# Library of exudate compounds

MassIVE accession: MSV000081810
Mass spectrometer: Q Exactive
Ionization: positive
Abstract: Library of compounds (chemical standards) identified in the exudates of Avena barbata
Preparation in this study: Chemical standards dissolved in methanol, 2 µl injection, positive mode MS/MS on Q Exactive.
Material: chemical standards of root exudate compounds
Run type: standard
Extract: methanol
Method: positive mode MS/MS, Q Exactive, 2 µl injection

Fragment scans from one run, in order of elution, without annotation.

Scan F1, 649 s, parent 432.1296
strong (>30%): 301.0716 319.0824 432.1306
medium (5-30%): 320.0853 337.0927

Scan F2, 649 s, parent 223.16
strong (>30%): 88.1068 149.0239 160.1275 206.1332 223.1597
medium (5-30%): 134.1117 146.1116 158.0129 159.1212 177.0549

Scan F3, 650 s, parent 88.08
strong (>30%): 72.0818 88.0766
medium (5-30%): 69.0538 70.0662 72.0454
weak (<5%): 59.0696 68.0504

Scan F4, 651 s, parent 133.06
strong (>30%): 86.0610
medium (5-30%): 68.0505 87.0642

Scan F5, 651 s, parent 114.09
strong (>30%): 68.0505 114.0920
weak (<5%): 69.0539 69.0710 79.0552 86.0609 96.0817

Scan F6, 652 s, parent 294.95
strong (>30%): 294.9526
medium (5-30%): 184.0196 240.0815
weak (<5%): 88.0767 119.1350 157.0505 176.0301 192.8891 234.0806 265.3155

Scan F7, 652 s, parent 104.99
strong (>30%): 58.0662 70.0662 88.0766
medium (5-30%): 53.0794 60.0453 67.0603 86.0610

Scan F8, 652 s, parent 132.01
strong (>30%): 86.0609
medium (5-30%): 68.0505
weak (<5%): 114.0557

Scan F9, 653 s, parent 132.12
strong (>30%): 86.0609
medium (5-30%): 68.0505
weak (<5%): 87.0643 114.0556

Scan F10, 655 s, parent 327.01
strong (>30%): 98.9851 174.9929
medium (5-30%): 251.0010
weak (<5%): 303.1049

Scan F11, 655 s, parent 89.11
strong (>30%): 72.0818
medium (5-30%): 70.0662 72.0454
weak (<5%): 73.0852

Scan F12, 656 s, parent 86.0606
strong (>30%): 58.0663 68.0505 86.0610

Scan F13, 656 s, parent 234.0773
strong (>30%): 144.9936 234.0780
medium (5-30%): 112.0741
weak (<5%): 217.1075

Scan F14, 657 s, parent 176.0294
strong (>30%): 118.0869 176.0301
medium (5-30%): 149.0240
weak (<5%): 68.0506 88.0223 98.9850 114.0552 130.0329 130.0679

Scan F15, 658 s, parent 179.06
strong (>30%): 88.0224 109.0490 136.0601 162.0395
medium (5-30%): 59.0502 73.0297 110.0332 116.1012
weak (<5%): 81.0181 133.0632

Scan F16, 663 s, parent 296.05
strong (>30%): 184.0196 240.0819
medium (5-30%): 88.0765 250.9897 269.0355 273.0016
weak (<5%): 91.0515 155.8640 166.0083 231.2104

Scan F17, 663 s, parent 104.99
strong (>30%): 58.0662 70.0661 88.0765

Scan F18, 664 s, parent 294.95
strong (>30%): 294.9527
medium (5-30%): 184.0194 240.0827 250.9890
weak (<5%): 157.0500 172.8179 192.0538 205.1208 272.9997

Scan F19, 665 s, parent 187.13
strong (>30%): 88.0224 104.9930 187.1269
medium (5-30%): 83.0866
weak (<5%): 142.0691

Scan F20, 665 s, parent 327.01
strong (>30%): 98.9850 174.9928
medium (5-30%): 251.0008

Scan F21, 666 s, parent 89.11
strong (>30%): 72.0818
medium (5-30%): 70.0662 72.0454
weak (<5%): 73.0851

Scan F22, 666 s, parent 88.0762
strong (>30%): 72.0818 88.0765
medium (5-30%): 70.0661 72.0454

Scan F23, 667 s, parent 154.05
strong (>30%): 131.9619 149.9725
medium (5-30%): 58.0661 59.0739 95.0612

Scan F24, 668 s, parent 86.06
strong (>30%): 58.0662 68.0505 86.0609

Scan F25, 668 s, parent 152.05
strong (>30%): 152.0478
medium (5-30%): 58.0662 59.0741
weak (<5%): 52.8998 59.0502 89.0608 108.8821 111.9223 129.9330

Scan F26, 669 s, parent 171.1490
strong (>30%): 89.0718 171.1497
medium (5-30%): 72.0454 83.0865
weak (<5%): 125.1080

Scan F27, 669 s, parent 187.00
strong (>30%): 88.0224 104.9930
medium (5-30%): 83.0864
weak (<5%): 105.0487

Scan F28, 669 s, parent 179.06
strong (>30%): 88.0223 109.0491 136.0599 162.0395
medium (5-30%): 58.0144 59.0503 73.0296 110.0335 150.0263
weak (<5%): 53.0575

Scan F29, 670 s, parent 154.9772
strong (>30%): 95.0613 131.9618 149.9725
medium (5-30%): 154.9778
weak (<5%): 69.9620

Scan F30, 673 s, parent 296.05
strong (>30%): 184.0199 240.0826 250.9892
medium (5-30%): 88.0767 269.0358 273.0009
weak (<5%): 92.9561 185.2134 232.9655 266.7383

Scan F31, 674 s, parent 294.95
strong (>30%): 294.9527
medium (5-30%): 157.0502 184.0204 240.0825 250.9888
weak (<5%): 56.9024 133.9834 203.0928 225.0428 269.0357

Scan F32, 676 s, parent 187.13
strong (>30%): 88.0224 104.9930 187.1269
medium (5-30%): 83.0865
weak (<5%): 105.0488 142.0690

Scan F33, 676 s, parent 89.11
strong (>30%): 72.0818
medium (5-30%): 70.0661 72.0454

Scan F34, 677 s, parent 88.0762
strong (>30%): 88.0766
medium (5-30%): 70.0661 72.0454 72.0818

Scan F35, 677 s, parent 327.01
strong (>30%): 98.9850 174.9929
medium (5-30%): 251.0009
weak (<5%): 327.0093

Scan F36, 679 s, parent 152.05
strong (>30%): 152.0478
medium (5-30%): 58.0662 59.0740 89.0606
weak (<5%): 55.9585 74.9552 129.9326

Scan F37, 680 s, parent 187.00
strong (>30%): 88.0224 104.9930
medium (5-30%): 83.0864
weak (<5%): 105.0489 142.0686 163.0183 181.0290

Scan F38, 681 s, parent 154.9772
strong (>30%): 95.0612 131.9619 149.9725
medium (5-30%): 59.0741 69.9619 154.9779

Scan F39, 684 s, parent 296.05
strong (>30%): 184.0198 240.0822 250.9895
medium (5-30%): 88.0766 269.0348 273.0017
weak (<5%): 118.1498 142.1103 159.1089 212.8783

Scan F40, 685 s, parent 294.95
strong (>30%): 294.9532
medium (5-30%): 184.0203 240.0829 250.9895
weak (<5%): 157.0500 203.0932 269.0361

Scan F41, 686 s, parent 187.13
strong (>30%): 88.0225 104.9931 187.1271
medium (5-30%): 83.0865 142.0689
weak (<5%): 105.0489

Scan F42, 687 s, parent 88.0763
strong (>30%): 72.0818 88.0766
medium (5-30%): 70.0662 72.0454

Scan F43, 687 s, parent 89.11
strong (>30%): 72.0818
medium (5-30%): 70.0662 72.0454

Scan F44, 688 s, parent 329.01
strong (>30%): 98.9850 174.9929
medium (5-30%): 104.9931 176.9898 247.0046 251.0016 252.9982
weak (<5%): 329.0064

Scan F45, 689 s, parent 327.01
strong (>30%): 98.9850 174.9929
medium (5-30%): 251.0009

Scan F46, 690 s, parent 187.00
strong (>30%): 88.0225 104.9931
medium (5-30%): 83.0865 181.0295
weak (<5%): 105.0495 142.0690 163.0187

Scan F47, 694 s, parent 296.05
strong (>30%): 184.0198 240.0828 250.9895
medium (5-30%): 88.0767 168.0426 232.9645 269.0364
weak (<5%): 60.9064 223.9768 224.8808

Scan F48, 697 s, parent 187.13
strong (>30%): 88.0225 104.9931 187.1270
medium (5-30%): 83.0865
weak (<5%): 105.0487 142.0689

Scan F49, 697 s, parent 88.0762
strong (>30%): 88.0766
medium (5-30%): 70.0662 72.0454 72.0818

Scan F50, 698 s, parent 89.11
strong (>30%): 72.0818
medium (5-30%): 70.0662 72.0454

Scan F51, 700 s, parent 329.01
strong (>30%): 98.9850 174.9928
medium (5-30%): 176.9896 251.0013 252.9980
weak (<5%): 104.9931 329.0059

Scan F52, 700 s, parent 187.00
strong (>30%): 88.0224 104.9930
medium (5-30%): 83.0864
weak (<5%): 142.0688 181.0294

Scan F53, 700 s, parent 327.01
strong (>30%): 98.9850 174.9928
medium (5-30%): 251.0006

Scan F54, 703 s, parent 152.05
strong (>30%): 152.0478
medium (5-30%): 58.0662 59.0741
weak (<5%): 52.9390 59.0503 89.0608 93.0707 102.0179 109.0661 129.9335

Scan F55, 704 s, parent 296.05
strong (>30%): 184.0199 240.0827
medium (5-30%): 88.0765 232.9655 250.9884 269.0353
weak (<5%): 54.9726 97.9135 103.9373

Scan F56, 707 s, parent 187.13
strong (>30%): 88.0225 104.9931 187.1270
medium (5-30%): 83.0865
weak (<5%): 142.0688

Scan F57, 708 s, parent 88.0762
strong (>30%): 88.0766
medium (5-30%): 70.0662 72.0454 72.0818
weak (<5%): 68.0505

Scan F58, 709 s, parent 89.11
strong (>30%): 72.0818
medium (5-30%): 70.0661 72.0454

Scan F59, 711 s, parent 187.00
strong (>30%): 88.0224 104.9931
medium (5-30%): 83.0865 142.0688
weak (<5%): 105.0490 163.0187 181.0300

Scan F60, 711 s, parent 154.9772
strong (>30%): 95.0613 131.9619 149.9725
medium (5-30%): 69.9620 154.9781
weak (<5%): 58.0662

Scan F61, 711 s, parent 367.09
strong (>30%): 59.0615
medium (5-30%): 60.0567 309.0418

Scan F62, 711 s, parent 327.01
strong (>30%): 98.9850 174.9928
medium (5-30%): 251.0009
weak (<5%): 327.0095

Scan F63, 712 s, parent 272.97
strong (>30%): 272.9708
medium (5-30%): 267.0035
weak (<5%): 61.0852 98.9763 99.0302 158.9980 177.0094

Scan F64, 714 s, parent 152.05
strong (>30%): 152.0478
medium (5-30%): 58.0662 59.0741
weak (<5%): 59.0504 77.0121 89.0605 109.0659 129.9332

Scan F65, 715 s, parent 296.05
strong (>30%): 184.0199 240.0822 250.9902
medium (5-30%): 88.0767 236.9990 269.0357
weak (<5%): 59.0504 232.9649

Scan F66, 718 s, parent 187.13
strong (>30%): 88.0225 104.9931 187.1271
medium (5-30%): 83.0865
weak (<5%): 142.0693 181.0293

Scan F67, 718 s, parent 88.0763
strong (>30%): 88.0766
medium (5-30%): 70.0662 72.0455 72.0818

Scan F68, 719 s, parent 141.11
strong (>30%): 85.0770 98.0722 98.9762 112.0877 116.9867 134.9970
medium (5-30%): 58.0663 71.0614 119.0197 136.0005

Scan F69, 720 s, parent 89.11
strong (>30%): 72.0819
medium (5-30%): 70.0662 72.0455
weak (<5%): 73.0851

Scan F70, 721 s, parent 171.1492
strong (>30%): 89.0719 171.1499
medium (5-30%): 72.0455
weak (<5%): 83.0867

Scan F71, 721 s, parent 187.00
strong (>30%): 88.0225 104.9931
medium (5-30%): 83.0865
weak (<5%): 105.0489 142.0692 163.0187 181.0293

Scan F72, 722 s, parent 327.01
strong (>30%): 98.9850 174.9929
medium (5-30%): 251.0011

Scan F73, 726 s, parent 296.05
strong (>30%): 184.0199 240.0827 250.9888
medium (5-30%): 88.0767 232.9662 269.0356
weak (<5%): 59.0154

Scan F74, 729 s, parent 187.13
strong (>30%): 88.0225 104.9932 187.1271
medium (5-30%): 83.0866
weak (<5%): 142.0693

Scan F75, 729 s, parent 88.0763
strong (>30%): 88.0767
medium (5-30%): 70.0662 72.0455 72.0818

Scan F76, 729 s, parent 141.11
strong (>30%): 85.0770 112.0877 116.9866
medium (5-30%): 58.0662 71.0615 98.0722 98.9762 119.0196 134.9971 136.0006

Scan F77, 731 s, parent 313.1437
strong (>30%): 91.0552 149.0240
medium (5-30%): 272.9709
weak (<5%): 92.0585 205.0871

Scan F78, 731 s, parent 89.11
strong (>30%): 72.0818
medium (5-30%): 70.0662 72.0454
weak (<5%): 73.0852

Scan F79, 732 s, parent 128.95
strong (>30%): 87.0675
medium (5-30%): 62.9829 70.0411 83.0866
weak (<5%): 55.0553 69.0709 112.0765

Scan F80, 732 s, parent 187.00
strong (>30%): 88.0225 104.9931
medium (5-30%): 83.0866 163.0182
weak (<5%): 105.0490 142.0688 181.0296

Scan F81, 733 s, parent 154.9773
strong (>30%): 95.0613 131.9619 149.9725
medium (5-30%): 69.9620
weak (<5%): 58.0663 59.0741 154.9783

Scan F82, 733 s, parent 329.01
strong (>30%): 98.9851 174.9929
medium (5-30%): 176.9902 251.0010 252.9985
weak (<5%): 104.9932 247.0057

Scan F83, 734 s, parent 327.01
strong (>30%): 98.9851 174.9929
medium (5-30%): 251.0013

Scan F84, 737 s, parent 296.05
strong (>30%): 184.0199 240.0832 250.9895
medium (5-30%): 88.0764 269.0358
weak (<5%): 90.9342 101.0604 255.9091

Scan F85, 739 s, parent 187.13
strong (>30%): 88.0225 104.9931 187.1270
medium (5-30%): 83.0865
weak (<5%): 142.0692

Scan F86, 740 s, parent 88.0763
strong (>30%): 88.0766
medium (5-30%): 70.0662 72.0455 72.0818

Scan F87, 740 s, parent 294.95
strong (>30%): 294.9526
medium (5-30%): 184.0196 240.0824 250.9885
weak (<5%): 63.9307 110.0368 157.0507 203.0925 269.0356

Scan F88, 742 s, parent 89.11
strong (>30%): 72.0818
medium (5-30%): 70.0662 72.0454

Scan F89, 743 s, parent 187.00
strong (>30%): 88.0225 104.9931
medium (5-30%): 83.0865
weak (<5%): 142.0688 163.0181 181.0297

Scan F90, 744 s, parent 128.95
strong (>30%): 87.0675
medium (5-30%): 62.9828 70.0410
weak (<5%): 69.0710 83.0864

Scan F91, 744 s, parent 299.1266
strong (>30%): 130.9392 187.0019
medium (5-30%): 153.0142 243.0643

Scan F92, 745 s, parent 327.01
strong (>30%): 98.9851 174.9930
medium (5-30%): 251.0012

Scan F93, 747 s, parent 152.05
strong (>30%): 152.0479
medium (5-30%): 58.0663 59.0741
weak (<5%): 59.0504 70.0463 89.0608

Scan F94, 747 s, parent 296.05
strong (>30%): 184.0201 240.0825 250.9889
medium (5-30%): 88.0766 128.9545 232.9661 269.0357
weak (<5%): 87.0451

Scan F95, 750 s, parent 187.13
strong (>30%): 88.0225 104.9931 187.1270
medium (5-30%): 83.0865
weak (<5%): 105.0490

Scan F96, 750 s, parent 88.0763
strong (>30%): 88.0766
medium (5-30%): 70.0662 72.0454 72.0818

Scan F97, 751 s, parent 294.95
strong (>30%): 294.9528
medium (5-30%): 184.0203 240.0830 250.9885
weak (<5%): 105.0149 157.0501 163.8903 165.1536 238.0938 269.0354

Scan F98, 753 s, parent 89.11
strong (>30%): 72.0818
medium (5-30%): 70.0662 72.0454

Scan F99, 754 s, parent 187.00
strong (>30%): 88.0225 104.9931
medium (5-30%): 83.0865 142.0689 163.0188 181.0294
weak (<5%): 105.0487

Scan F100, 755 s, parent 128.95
strong (>30%): 87.0675
medium (5-30%): 62.9829 70.0409 83.0863
weak (<5%): 55.0553

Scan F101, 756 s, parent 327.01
strong (>30%): 98.9850 174.9929
medium (5-30%): 251.0009

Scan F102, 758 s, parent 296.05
strong (>30%): 184.0199 240.0821 250.9886
medium (5-30%): 88.0768 128.9540 232.9652 269.0359
weak (<5%): 59.0504 136.9835 281.8888

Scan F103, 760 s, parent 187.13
strong (>30%): 88.0224 104.9931 187.1270
medium (5-30%): 83.0865
weak (<5%): 105.0487 142.0690

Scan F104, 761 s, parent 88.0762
strong (>30%): 88.0766
medium (5-30%): 70.0661 72.0454 72.0818

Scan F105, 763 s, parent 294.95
strong (>30%): 294.9530
medium (5-30%): 184.0198 240.0837 250.9886
weak (<5%): 58.9402 88.0770 128.9544 157.0498 203.0929 269.0353

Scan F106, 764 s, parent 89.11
strong (>30%): 72.0818
medium (5-30%): 70.0662 72.0454

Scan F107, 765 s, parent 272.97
strong (>30%): 272.9706
weak (<5%): 54.0173 70.0203 128.9543

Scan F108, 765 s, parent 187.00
strong (>30%): 88.0224 104.9930
medium (5-30%): 83.0865 163.0190 181.0294
weak (<5%): 142.0691

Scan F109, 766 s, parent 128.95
strong (>30%): 87.0674
medium (5-30%): 62.9829 69.0709 70.0410
weak (<5%): 83.0865 86.0972

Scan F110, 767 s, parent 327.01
strong (>30%): 98.9850 174.9929
medium (5-30%): 251.0010
weak (<5%): 327.0085

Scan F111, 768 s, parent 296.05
strong (>30%): 184.0197 240.0824 250.9891
medium (5-30%): 88.0767 128.9539 269.0352
weak (<5%): 106.9159 124.0691 153.0752 232.9650

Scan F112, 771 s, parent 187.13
strong (>30%): 88.0224 104.9930 187.1268
medium (5-30%): 83.0865
weak (<5%): 105.0487

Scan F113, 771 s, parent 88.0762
strong (>30%): 88.0766
medium (5-30%): 70.0662 72.0454 72.0818

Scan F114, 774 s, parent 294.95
strong (>30%): 294.9531
medium (5-30%): 184.0199 240.0834 250.9892
weak (<5%): 128.9545 138.0757 157.0501 253.0488 269.0362

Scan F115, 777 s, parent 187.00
strong (>30%): 88.0224 104.9930
medium (5-30%): 83.0865 163.0184
weak (<5%): 105.0488 142.0690 181.0292

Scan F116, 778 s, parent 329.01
strong (>30%): 98.9850 174.9928
medium (5-30%): 176.9897 251.0012 252.9984

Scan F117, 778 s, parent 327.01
strong (>30%): 98.9850 174.9927
medium (5-30%): 251.0007
weak (<5%): 327.0092

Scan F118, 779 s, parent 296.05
strong (>30%): 184.0200 232.0607 240.0820 250.9885 254.0436 296.0536
medium (5-30%): 88.0767 250.0712 253.0470 269.0349
